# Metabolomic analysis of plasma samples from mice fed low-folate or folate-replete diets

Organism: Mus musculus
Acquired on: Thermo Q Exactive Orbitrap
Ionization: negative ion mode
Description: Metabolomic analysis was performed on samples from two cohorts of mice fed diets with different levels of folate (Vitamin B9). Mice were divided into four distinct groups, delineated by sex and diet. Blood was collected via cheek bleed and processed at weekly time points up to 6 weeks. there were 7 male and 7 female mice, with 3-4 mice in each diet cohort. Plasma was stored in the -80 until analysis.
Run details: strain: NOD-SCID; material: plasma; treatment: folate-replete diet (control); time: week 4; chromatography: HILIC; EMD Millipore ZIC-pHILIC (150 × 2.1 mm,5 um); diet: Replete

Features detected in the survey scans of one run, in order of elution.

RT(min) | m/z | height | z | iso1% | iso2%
5.68 | 89.021 | 3.2e5 | - | - | -
5.68 | 826.408 | 3.1e5 | 3 | 91 | -
5.68 | 136.101 | 2.5e5 | - | - | -
5.68 | 130.082 | 1.9e5 | - | - | -
5.68 | 89.014 | 1.7e5 | - | - | -
5.68 | 206.047 | 1.4e5 | - | - | -
5.68 | 133.032 | 1.3e5 | - | - | -
5.68 | 258.079 | 1.3e5 | - | - | -
5.68 | 317.052 | 1.2e5 | - | - | -
5.68 | 173.958 | 1.2e5 | - | - | -
5.68 | 381.204 | 1.1e5 | - | - | -
5.68 | 130.049 | 9.5e4 | - | - | -
5.68 | 293.144 | 6.6e4 | - | - | -
5.68 | 360.124 | 6.3e4 | - | - | -
5.68 | 386.183 | 5.5e4 | - | - | -
5.70 | 283.164 | 2.6e5 | - | - | -
5.70 | 231.049 | 1.3e5 | - | - | -
5.70 | 174.041 | 1.3e5 | - | - | -
5.70 | 144.046 | 1.3e5 | - | - | -
5.70 | 211.009 | 1.1e5 | - | - | -
5.70 | 390.158 | 1.0e5 | - | - | -
5.70 | 193.072 | 9.7e4 | - | - | -
5.72 | 289.986 | 2.8e5 | 1 | 22 | -
5.72 | 330.943 | 1.7e5 | - | - | -
5.72 | 148.991 | 7.2e4 | - | - | -
5.74 | 89.034 | 3.4e5 | - | - | -
5.74 | 188.049 | 2.5e5 | - | - | -
5.74 | 444.941 | 1.1e5 | - | - | -
5.74 | 257.925 | 1.1e5 | - | - | -
5.74 | 186.037 | 1.1e5 | - | - | -
5.74 | 170.080 | 8.6e4 | - | - | -
5.74 | 260.083 | 8.3e4 | - | - | -
5.74 | 103.999 | 8.2e4 | - | - | -
5.76 | 347.957 | 2.1e5 | - | - | -
5.76 | 272.980 | 1.5e5 | - | - | -
5.76 | 131.085 | 1.5e5 | - | - | -
5.76 | 300.113 | 8.4e4 | - | - | -
5.76 | 130.931 | 8.0e4 | - | - | -
5.76 | 146.061 | 7.5e4 | - | - | -
5.76 | 764.568 | 6.4e4 | - | - | -
5.78 | 825.739 | 3.6e5 | - | - | -
5.78 | 179.956 | 1.3e5 | - | - | -
5.78 | 365.968 | 1.3e5 | - | - | -
5.78 | 367.964 | 1.3e5 | - | - | -
5.78 | 117.056 | 1.2e5 | - | - | -
5.78 | 925.716 | 9.2e4 | - | - | -
5.78 | 301.768 | 6.8e4 | - | - | -
5.79 | 116.935 | 3.9e5 | - | - | -
5.79 | 71.014 | 2.3e5 | - | - | -
5.79 | 223.040 | 9.2e4 | - | - | -
5.79 | 280.903 | 8.6e4 | - | - | -
5.79 | 172.018 | 8.3e4 | - | - | -
5.79 | 310.130 | 6.2e4 | - | - | -
5.79 | 252.965 | 5.9e4 | - | - | -
5.81 | 114.024 | 3.5e5 | - | - | -
5.81 | 261.079 | 2.5e5 | - | - | -
5.81 | 187.109 | 2.1e5 | - | - | -
5.81 | 192.002 | 2.0e5 | - | - | -
5.81 | 186.976 | 1.9e5 | - | - | -
5.81 | 290.983 | 1.8e5 | - | - | -
5.81 | 128.997 | 1.6e5 | - | - | -
5.81 | 298.990 | 1.6e5 | - | - | -
5.81 | 226.969 | 1.2e5 | - | - | -
5.81 | 187.071 | 1.0e5 | - | - | -
5.81 | 146.046 | 8.8e4 | - | - | -
5.81 | 259.921 | 7.8e4 | - | - | -
5.81 | 284.941 | 6.2e4 | - | - | -
5.81 | 556.328 | 5.3e4 | - | - | -
5.83 | 167.058 | 2.4e5 | - | - | -
5.83 | 168.050 | 2.1e5 | - | - | -
5.83 | 187.054 | 1.9e5 | - | - | -
5.83 | 238.128 | 9.9e4 | - | - | -
5.83 | 134.047 | 5.0e4 | - | - | -
5.85 | 151.040 | 2.8e5 | - | - | -
5.85 | 177.957 | 2.6e5 | - | - | -
5.85 | 187.112 | 1.5e5 | - | - | -
5.85 | 91.031 | 8.4e4 | - | - | -
5.87 | 200.062 | 2.5e5 | - | - | -
5.87 | 303.766 | 1.1e5 | - | - | -
5.87 | 270.102 | 8.2e4 | - | - | -
5.87 | 466.308 | 4.9e4 | - | - | -
5.89 | 89.029 | 2.3e5 | - | - | -
5.89 | 243.018 | 1.8e5 | - | - | -
5.89 | 233.084 | 5.9e4 | - | - | -
5.89 | 156.103 | 4.0e4 | - | - | -
5.91 | 205.868 | 1.6e5 | - | - | -
5.91 | 89.048 | 1.6e5 | - | - | -
5.91 | 282.253 | 6.0e4 | - | - | -
5.93 | 89.048 | 2.6e5 | - | - | -
5.93 | 200.105 | 1.1e5 | - | - | -
5.93 | 895.596 | 6.8e4 | - | - | -
5.93 | 133.087 | 6.7e4 | - | - | -
5.93 | 184.098 | 5.7e4 | - | - | -
5.93 | 185.155 | 5.4e4 | - | - | -
5.93 | 74.993 | 5.2e4 | - | - | -
5.93 | 96.985 | 4.8e4 | - | - | -
5.93 | 158.127 | 4.7e4 | - | - | -
5.93 | 160.098 | 4.4e4 | - | - | -
5.95 | 73.030 | 2.1e5 | - | - | -
5.95 | 869.580 | 5.5e4 | - | - | -
5.95 | 247.063 | 5.2e4 | - | - | -
5.95 | 849.608 | 3.7e4 | - | - | -
5.97 | 202.109 | 6.0e4 | - | - | -
5.97 | 91.040 | 5.3e4 | - | - | -
5.97 | 584.359 | 4.3e4 | - | - | -
5.97 | 208.098 | 3.5e4 | - | - | -
5.97 | 188.940 | 3.4e4 | - | - | -
5.99 | 146.966 | 1.5e5 | - | - | -
5.99 | 273.077 | 9.1e4 | - | - | -
5.99 | 444.199 | 6.7e4 | - | - | -
5.99 | 284.268 | 4.6e4 | - | - | -
5.99 | 221.183 | 3.4e4 | - | - | -
5.99 | 163.882 | 3.4e4 | - | - | -
5.99 | 356.172 | 3.3e4 | - | - | -
6.01 | 159.887 | 2.3e5 | - | - | -
6.01 | 161.885 | 1.3e5 | - | - | -
6.01 | 150.921 | 8.5e4 | - | - | -
6.01 | 186.906 | 5.8e4 | - | - | -
6.01 | 215.065 | 4.7e4 | - | - | -
6.01 | 251.032 | 3.5e4 | - | - | -
6.03 | 313.932 | 1.5e5 | 1 | 24 | -
6.03 | 274.801 | 4.5e4 | - | - | -
6.03 | 152.920 | 4.4e4 | - | - | -
6.03 | 250.818 | 3.5e4 | - | - | -
6.03 | 248.820 | 3.4e4 | - | - | -
6.07 | 235.954 | 2.5e5 | - | - | -
6.07 | 100.986 | 8.5e4 | - | - | -
6.07 | 235.040 | 6.9e4 | - | - | -
6.09 | 90.954 | 3.5e4 | - | - | -
6.11 | 130.082 | 1.3e5 | - | - | -
6.11 | 130.126 | 6.3e4 | - | - | -
6.11 | 324.073 | 6.0e4 | - | - | -
6.11 | 310.734 | 3.7e4 | - | - | -
6.13 | 152.003 | 3.0e5 | - | - | -
6.13 | 181.037 | 8.6e4 | - | - | -
6.13 | 334.028 | 6.7e4 | - | - | -
6.13 | 154.088 | 5.0e4 | - | - | -
6.13 | 311.070 | 4.4e4 | - | - | -
6.13 | 135.045 | 3.3e4 | - | - | -
6.14 | 406.135 | 4.7e4 | - | - | -
6.14 | 235.122 | 3.8e4 | - | - | -
6.14 | 219.078 | 3.8e4 | - | - | -
6.16 | 116.072 | 4.4e5 | - | - | -
6.16 | 136.101 | 1.5e5 | - | - | -
6.16 | 304.053 | 1.5e5 | - | - | -
6.16 | 122.073 | 1.0e5 | - | - | -
6.16 | 131.085 | 7.8e4 | - | - | -
6.16 | 358.881 | 5.2e4 | - | - | -
6.16 | 239.093 | 4.6e4 | - | - | -
6.16 | 343.064 | 4.1e4 | - | - | -
6.16 | 340.028 | 4.1e4 | - | - | -
6.16 | 268.071 | 4.0e4 | - | - | -
6.16 | 269.104 | 3.5e4 | - | - | -
6.18 | 169.099 | 2.7e5 | 1 | 11 | -
6.18 | 154.062 | 1.0e5 | - | - | -
6.18 | 130.094 | 5.7e4 | - | - | -
6.18 | 130.127 | 5.6e4 | - | - | -
6.18 | 328.156 | 4.2e4 | - | - | -
6.18 | 136.108 | 3.3e4 | - | - | -
6.20 | 173.009 | 1.7e5 | - | - | -
6.20 | 289.056 | 1.3e5 | - | - | -
6.20 | 239.060 | 9.2e4 | - | - | -
6.20 | 478.162 | 5.3e4 | - | - | -
6.20 | 225.008 | 3.5e4 | - | - | -
6.22 | 178.072 | 1.7e5 | - | - | -
6.22 | 116.035 | 1.6e5 | - | - | -
6.22 | 169.018 | 9.6e4 | - | - | -
6.22 | 130.091 | 6.9e4 | - | - | -
6.22 | 159.030 | 5.9e4 | - | - | -
6.22 | 149.010 | 3.6e4 | - | - | -
6.24 | 230.115 | 1.1e5 | - | - | -
6.24 | 206.972 | 5.4e4 | - | - | -
6.24 | 213.077 | 3.5e4 | - | - | -
6.26 | 132.067 | 4.0e4 | - | - | -
6.26 | 324.006 | 3.9e4 | - | - | -
6.28 | 322.010 | 3.2e5 | - | - | -
6.28 | 128.029 | 5.0e4 | - | - | -
6.28 | 295.970 | 3.7e4 | - | - | -
6.30 | 136.863 | 4.0e5 | - | - | -
6.30 | 161.046 | 1.7e5 | - | - | -
6.30 | 320.162 | 1.7e5 | 1 | 18 | -
6.30 | 150.017 | 9.0e4 | - | - | -
6.30 | 449.025 | 7.1e4 | - | - | -
6.30 | 225.088 | 6.1e4 | - | - | -
6.30 | 293.972 | 4.4e4 | - | - | -
6.30 | 236.060 | 4.3e4 | - | - | -
6.30 | 311.114 | 3.8e4 | - | - | -
6.30 | 299.070 | 3.4e4 | - | - | -
6.32 | 119.035 | 4.3e5 | - | - | -
6.32 | 217.083 | 1.3e5 | - | - | -
6.32 | 379.979 | 1.1e5 | - | - | -
6.32 | 493.146 | 6.4e4 | - | - | -
6.32 | 295.770 | 6.0e4 | - | - | -
6.32 | 170.083 | 5.2e4 | - | - | -
6.32 | 315.735 | 4.8e4 | - | - | -
6.32 | 386.183 | 4.3e4 | - | - | -
6.32 | 188.037 | 4.2e4 | - | - | -
6.32 | 859.537 | 3.9e4 | - | - | -
6.34 | 289.141 | 2.3e5 | - | - | -
6.34 | 374.116 | 1.2e5 | - | - | -
6.34 | 300.987 | 1.0e5 | - | - | -
6.34 | 339.124 | 7.5e4 | - | - | -
6.34 | 138.860 | 7.2e4 | - | - | -
6.34 | 396.117 | 5.5e4 | - | - | -
6.34 | 156.067 | 5.4e4 | - | - | -
6.34 | 133.051 | 4.5e4 | - | - | -
6.34 | 181.088 | 4.3e4 | - | - | -
6.34 | 151.007 | 4.3e4 | - | - | -
6.34 | 227.932 | 4.3e4 | - | - | -
6.34 | 242.104 | 3.9e4 | - | - | -
6.34 | 323.010 | 3.8e4 | - | - | -
6.34 | 257.078 | 3.5e4 | - | - | -
6.36 | 126.905 | 1.2e5 | - | - | -
6.36 | 224.804 | 1.1e5 | - | - | -
6.36 | 223.009 | 9.4e4 | - | - | -
6.36 | 217.836 | 9.2e4 | - | - | -
6.36 | 226.802 | 9.2e4 | - | - | -
6.36 | 297.769 | 6.6e4 | - | - | -
6.36 | 243.136 | 5.7e4 | - | - | -
6.36 | 308.015 | 5.3e4 | - | - | -
6.36 | 92.022 | 4.9e4 | - | - | -
6.36 | 411.128 | 4.5e4 | - | - | -
6.36 | 296.115 | 3.7e4 | - | - | -
6.36 | 203.115 | 3.5e4 | - | - | -
6.38 | 215.838 | 1.7e5 | - | - | -
6.38 | 117.054 | 1.2e5 | - | - | -
6.38 | 153.054 | 9.0e4 | - | - | -
6.38 | 385.034 | 8.8e4 | - | - | -
6.38 | 216.969 | 8.5e4 | - | - | -
6.38 | 100.041 | 7.8e4 | - | - | -
6.38 | 253.020 | 7.5e4 | - | - | -
6.38 | 641.249 | 7.5e4 | - | - | -
6.38 | 279.060 | 6.3e4 | - | - | -
6.38 | 176.057 | 5.9e4 | - | - | -
6.38 | 74.025 | 5.4e4 | - | - | -
6.38 | 218.046 | 5.3e4 | - | - | -
6.38 | 596.123 | 5.2e4 | - | - | -
6.38 | 361.968 | 5.2e4 | - | - | -
6.38 | 226.109 | 4.3e4 | - | - | -
6.38 | 349.008 | 4.3e4 | - | - | -
6.38 | 562.973 | 4.2e4 | - | - | -
6.38 | 203.052 | 4.1e4 | - | - | -
6.38 | 313.737 | 3.6e4 | - | - | -
6.38 | 96.970 | 3.4e4 | - | - | -
6.40 | 354.108 | 4.2e5 | - | - | -
6.40 | 445.129 | 2.6e5 | - | - | -
6.40 | 379.045 | 2.3e5 | - | - | -
6.40 | 336.899 | 2.3e5 | - | - | -
6.40 | 437.015 | 1.6e5 | 1 | 35 | -
6.40 | 360.124 | 1.1e5 | - | - | -
6.40 | 186.056 | 9.7e4 | - | - | -
6.40 | 162.078 | 8.5e4 | - | - | -
6.40 | 633.235 | 7.6e4 | - | - | -
6.40 | 671.203 | 6.7e4 | - | - | -
6.40 | 225.934 | 5.9e4 | - | - | -
6.40 | 282.110 | 5.7e4 | - | - | -
6.40 | 961.654 | 5.4e4 | 1 | 70 | -
6.40 | 888.570 | 5.3e4 | - | - | -
6.40 | 866.320 | 5.1e4 | - | - | -
6.40 | 402.049 | 4.6e4 | - | - | -
6.40 | 236.977 | 4.5e4 | - | - | -
6.40 | 294.994 | 4.4e4 | - | - | -
6.40 | 988.681 | 4.3e4 | 1 | 80 | -
6.40 | 304.771 | 4.2e4 | - | - | -
6.40 | 408.975 | 4.1e4 | - | - | -
6.40 | 182.050 | 4.0e4 | - | - | -
6.40 | 218.966 | 4.0e4 | - | - | -
6.40 | 194.119 | 3.9e4 | - | - | -
6.40 | 238.948 | 3.9e4 | - | - | -
6.40 | 212.003 | 3.6e4 | - | - | -
6.40 | 294.014 | 3.5e4 | - | - | -
6.40 | 290.145 | 3.5e4 | - | - | -
6.42 | 142.066 | 4.5e5 | - | - | -
6.42 | 465.305 | 1.6e5 | 1 | 35 | -
6.42 | 330.997 | 1.1e5 | - | - | -
6.42 | 403.045 | 1.1e5 | - | - | -
6.42 | 156.054 | 1.0e5 | - | - | -
6.42 | 292.892 | 8.4e4 | - | - | -
6.42 | 227.093 | 7.0e4 | - | - | -
6.42 | 130.066 | 6.8e4 | - | - | -
6.42 | 419.012 | 6.0e4 | - | - | -
6.42 | 461.161 | 5.1e4 | - | - | -
6.42 | 211.098 | 4.8e4 | - | - | -
6.42 | 325.185 | 4.7e4 | - | - | -
6.42 | 984.650 | 4.3e4 | - | - | -
6.42 | 858.528 | 4.3e4 | - | - | -
6.42 | 155.072 | 3.3e4 | - | - | -
6.44 | 204.081 | 2.9e5 | - | - | -
6.44 | 159.093 | 1.9e5 | - | - | -
6.44 | 302.052 | 8.8e4 | - | - | -
6.44 | 881.304 | 7.0e4 | 1 | 52 | -
6.44 | 236.950 | 6.6e4 | - | - | -
6.44 | 221.155 | 6.2e4 | - | - | -
6.44 | 136.992 | 6.1e4 | - | - | -
6.44 | 440.873 | 4.9e4 | - | - | -
6.44 | 311.101 | 4.6e4 | - | - | -
6.44 | 306.077 | 4.4e4 | - | - | -
6.44 | 127.996 | 4.4e4 | - | - | -
6.44 | 199.000 | 4.3e4 | - | - | -
6.44 | 131.010 | 4.1e4 | - | - | -
6.44 | 187.025 | 3.7e4 | - | - | -
6.44 | 213.114 | 3.6e4 | - | - | -
6.44 | 370.082 | 3.3e4 | - | - | -
6.46 | 203.075 | 3.3e5 | 1 | 9 | -
6.46 | 655.229 | 2.6e5 | 1 | 36 | -
6.46 | 140.987 | 2.6e5 | - | - | -
6.46 | 640.245 | 2.2e5 | - | - | -
6.46 | 241.039 | 1.4e5 | - | - | -
6.46 | 451.137 | 1.4e5 | 1 | 31 | -
6.46 | 142.999 | 1.3e5 | - | - | -
6.46 | 292.016 | 7.8e4 | - | - | -
6.46 | 446.133 | 7.7e4 | - | - | -
6.46 | 337.899 | 6.1e4 | - | - | -
6.46 | 481.022 | 5.9e4 | - | - | -
6.46 | 469.095 | 5.1e4 | - | - | -
6.46 | 121.041 | 5.0e4 | - | - | -
6.46 | 380.131 | 4.9e4 | - | - | -
6.46 | 311.170 | 4.5e4 | - | - | -
6.46 | 463.012 | 4.3e4 | - | - | -
6.46 | 137.025 | 3.9e4 | - | - | -
6.46 | 474.843 | 3.4e4 | - | - | -
6.46 | 244.119 | 3.3e4 | - | - | -
6.48 | 232.925 | 4.2e5 | - | - | -
6.48 | 455.026 | 2.3e5 | 1 | 22 | -
6.48 | 320.063 | 1.0e5 | - | - | -
6.48 | 857.526 | 8.1e4 | - | - | -
6.48 | 233.925 | 8.0e4 | - | - | -
6.48 | 355.111 | 7.5e4 | - | - | -
6.48 | 74.025 | 7.1e4 | - | - | -
6.48 | 396.866 | 6.0e4 | - | - | -
6.48 | 208.935 | 5.8e4 | - | - | -
6.48 | 580.181 | 5.0e4 | - | - | -
6.48 | 157.077 | 5.0e4 | - | - | -
6.48 | 883.540 | 4.8e4 | - | - | -
6.48 | 141.003 | 4.2e4 | - | - | -
6.48 | 380.048 | 3.7e4 | - | - | -
6.48 | 518.851 | 3.5e4 | - | - | -
6.50 | 316.111 | 1.5e5 | - | - | -
6.50 | 203.095 | 9.0e4 | - | - | -
6.50 | 960.652 | 7.5e4 | - | - | -
6.50 | 416.166 | 6.3e4 | - | - | -
6.50 | 143.071 | 5.0e4 | - | - | -
6.50 | 324.073 | 4.3e4 | - | - | -
6.50 | 861.555 | 4.1e4 | - | - | -
6.50 | 380.906 | 3.8e4 | - | - | -
6.52 | 243.018 | 2.6e5 | - | - | -
6.52 | 203.070 | 7.7e4 | - | - | -
6.52 | 94.982 | 6.9e4 | - | - | -
6.52 | 190.055 | 6.7e4 | - | - | -
6.52 | 335.903 | 6.5e4 | - | - | -
6.52 | 310.903 | 6.1e4 | - | - | -
6.52 | 234.922 | 5.1e4 | - | - | -
6.52 | 81.046 | 4.2e4 | - | - | -
6.53 | 310.097 | 3.5e5 | - | - | -
6.53 | 253.050 | 1.5e5 | - | - | -
6.53 | 328.024 | 1.2e5 | - | - | -
6.53 | 385.697 | 7.3e4 | - | - | -
6.53 | 484.994 | 6.0e4 | - | - | -
6.53 | 249.150 | 5.0e4 | - | - | -
6.53 | 238.987 | 4.8e4 | - | - | -
6.53 | 265.094 | 3.6e4 | - | - | -
6.55 | 348.088 | 1.8e5 | - | - | -
6.55 | 201.114 | 6.4e4 | - | - | -
6.55 | 467.111 | 4.5e4 | - | - | -
6.55 | 172.001 | 3.5e4 | - | - | -
6.57 | 495.120 | 2.1e5 | - | - | -
6.57 | 312.732 | 8.8e4 | - | - | -
6.57 | 94.984 | 3.6e4 | - | - | -
6.57 | 223.134 | 3.4e4 | - | - | -
6.59 | 265.057 | 1.9e5 | 1 | 16 | -
6.59 | 182.013 | 9.8e4 | - | - | -
6.59 | 411.091 | 6.8e4 | - | - | -
6.59 | 414.109 | 4.1e4 | - | - | -
6.61 | 392.127 | 1.1e5 | 1 | 22 | -
6.61 | 229.156 | 8.3e4 | - | - | -
6.61 | 331.030 | 4.6e4 | - | - | -
6.61 | 372.972 | 4.5e4 | - | - | -
6.61 | 254.016 | 3.6e4 | - | - | -
6.61 | 467.142 | 3.4e4 | - | - | -
6.63 | 496.123 | 6.2e4 | - | - | -
6.63 | 281.032 | 4.9e4 | - | - | -
6.63 | 240.891 | 4.2e4 | - | - | -
6.63 | 145.062 | 3.5e4 | - | - | -
6.63 | 169.062 | 3.3e4 | - | - | -
6.65 | 142.051 | 6.3e4 | - | - | -
6.65 | 301.141 | 5.2e4 | - | - | -
6.65 | 381.701 | 4.5e4 | - | - | -
6.65 | 424.173 | 4.2e4 | - | - | -
6.67 | 185.057 | 4.5e4 | - | - | -
6.67 | 361.039 | 3.3e4 | - | - | -
6.69 | 126.020 | 1.9e5 | - | - | -
6.69 | 127.051 | 6.3e4 | - | - | -
6.69 | 280.904 | 4.7e4 | - | - | -
6.69 | 343.065 | 3.7e4 | - | - | -
6.71 | 144.031 | 2.9e5 | - | - | -
6.71 | 242.079 | 2.4e5 | 1 | 12 | -
6.71 | 82.030 | 5.0e4 | - | - | -
6.71 | 312.113 | 4.3e4 | - | - | -
6.71 | 106.041 | 3.9e4 | - | - | -
6.73 | 249.008 | 4.0e5 | - | - | -
